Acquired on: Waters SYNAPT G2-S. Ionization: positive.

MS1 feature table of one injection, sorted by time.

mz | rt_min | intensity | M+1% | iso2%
635.7678 | 12.73 | 1.1e4 | 70 | -
104.1074 | 12.73 | 4.4e3 | - | -
813.9518 | 12.73 | 2.4e3 | - | -
811.6061 | 12.73 | 2.2e3 | - | -
760.3919 | 12.73 | 2.0e3 | - | -
811.9269 | 12.73 | 1.8e3 | - | -
814.1689 | 12.73 | 1.6e3 | - | -
705.3868 | 12.73 | 1.3e3 | - | -
664.7827 | 12.79 | 8.3e4 | 73 | -
683.7604 | 12.79 | 1.1e4 | 72 | -
675.7733 | 12.79 | 6.1e3 | 82 | -
416.2179 | 12.79 | 4.5e3 | 36 | -
559.8100 | 12.79 | 3.5e3 | - | -
830.4292 | 12.79 | 2.7e3 | - | -
814.4031 | 12.79 | 2.4e3 | - | -
147.1131 | 12.79 | 2.2e3 | - | -
646.3638 | 12.79 | 1.8e3 | - | -
825.4253 | 12.79 | 1.8e3 | - | -
772.7242 | 12.79 | 1.6e3 | 108 | -
128.0709 | 12.79 | 1.5e3 | - | -
785.3707 | 12.79 | 1.5e3 | - | -
845.8710 | 12.79 | 1.4e3 | - | -
767.3968 | 12.79 | 1.3e3 | 83 | -
811.7950 | 12.87 | 2.1e3 | - | -
814.3226 | 12.87 | 1.8e3 | - | -
780.3782 | 12.87 | 1.7e3 | - | -
811.7374 | 12.94 | 3.3e3 | - | -
760.0523 | 12.94 | 2.3e3 | - | -
829.4069 | 12.94 | 1.6e3 | - | -
830.2918 | 12.94 | 1.5e3 | - | -
768.3986 | 12.94 | 1.4e3 | - | -
849.8514 | 12.94 | 1.4e3 | - | -
811.6798 | 13.02 | 2.4e3 | - | -
809.9215 | 13.02 | 1.9e3 | - | -
833.4145 | 13.02 | 1.5e3 | - | -
827.5769 | 13.02 | 1.4e3 | - | -
823.4003 | 13.02 | 1.4e3 | - | -
811.5426 | 13.08 | 2.0e3 | - | -
771.4166 | 13.08 | 1.8e3 | - | -
596.7908 | 13.14 | 3.2e3 | 83 | -
746.2949 | 13.14 | 2.9e3 | - | -
806.3846 | 13.14 | 1.6e3 | - | -
184.0732 | 13.22 | 4.1e4 | - | -
385.7154 | 13.22 | 3.7e3 | - | -
491.7603 | 13.22 | 3.3e3 | 69 | -
829.0531 | 13.22 | 2.3e3 | - | -
830.6768 | 13.22 | 2.2e3 | - | -
129.1025 | 13.22 | 2.2e3 | - | -
793.4047 | 13.22 | 2.0e3 | - | -
813.8709 | 13.22 | 1.8e3 | - | -
762.2277 | 13.22 | 1.7e3 | - | -
710.0732 | 13.28 | 2.6e3 | - | -
251.1132 | 13.37 | 1.7e4 | 14 | -
310.1865 | 13.37 | 1.5e4 | 14 | -
206.1513 | 13.37 | 1.3e4 | 29 | -
144.1020 | 13.37 | 3.6e3 | - | -
444.7279 | 13.37 | 3.1e3 | 63 | -
827.7490 | 13.37 | 2.4e3 | - | -
746.4711 | 13.37 | 2.4e3 | - | -
709.9290 | 13.37 | 2.0e3 | - | -
828.2976 | 13.37 | 1.6e3 | - | -
746.4585 | 13.43 | 2.6e3 | - | -
746.3812 | 13.51 | 3.8e3 | - | -
827.9203 | 13.51 | 3.0e3 | - | -
689.0436 | 13.51 | 2.5e3 | - | -
817.4052 | 13.51 | 2.4e3 | - | -
838.7561 | 13.51 | 1.8e3 | - | -
615.3462 | 13.57 | 8.1e3 | 68 | -
427.7305 | 13.57 | 2.3e3 | - | -
814.5462 | 13.57 | 2.3e3 | - | -
848.3829 | 13.57 | 2.0e3 | - | -
705.3007 | 13.63 | 3.9e3 | - | -
847.8394 | 13.63 | 3.8e3 | - | -
846.2601 | 13.63 | 3.5e3 | - | -
840.4312 | 13.63 | 3.2e3 | - | -
847.6791 | 13.63 | 2.8e3 | - | -
480.7747 | 13.71 | 6.7e3 | - | -
840.4020 | 13.71 | 3.5e3 | - | -
843.3533 | 13.71 | 3.4e3 | - | -
768.9672 | 13.71 | 3.0e3 | - | -
846.1709 | 13.71 | 2.3e3 | - | -
823.9468 | 13.71 | 2.2e3 | - | -
834.2478 | 13.78 | 6.0e3 | - | -
783.3725 | 13.78 | 3.8e3 | - | -
705.0481 | 13.78 | 3.4e3 | - | -
769.4119 | 13.78 | 2.8e3 | - | -
826.4000 | 13.78 | 2.6e3 | - | -
704.1985 | 13.86 | 2.0e4 | - | -
328.6941 | 13.86 | 9.9e3 | - | -
843.2980 | 13.86 | 3.2e3 | - | -
825.8455 | 13.86 | 3.0e3 | - | -
503.3160 | 13.86 | 2.9e3 | - | -
773.3734 | 13.86 | 2.7e3 | - | -
845.6875 | 13.86 | 2.6e3 | - | -
811.3911 | 13.86 | 2.1e3 | - | -
705.1825 | 13.92 | 6.3e4 | 28 | -
799.5728 | 13.92 | 1.3e4 | - | -
839.4521 | 13.92 | 1.0e4 | 27 | -
763.3196 | 13.92 | 8.7e3 | - | -
763.1339 | 13.92 | 7.4e3 | - | -
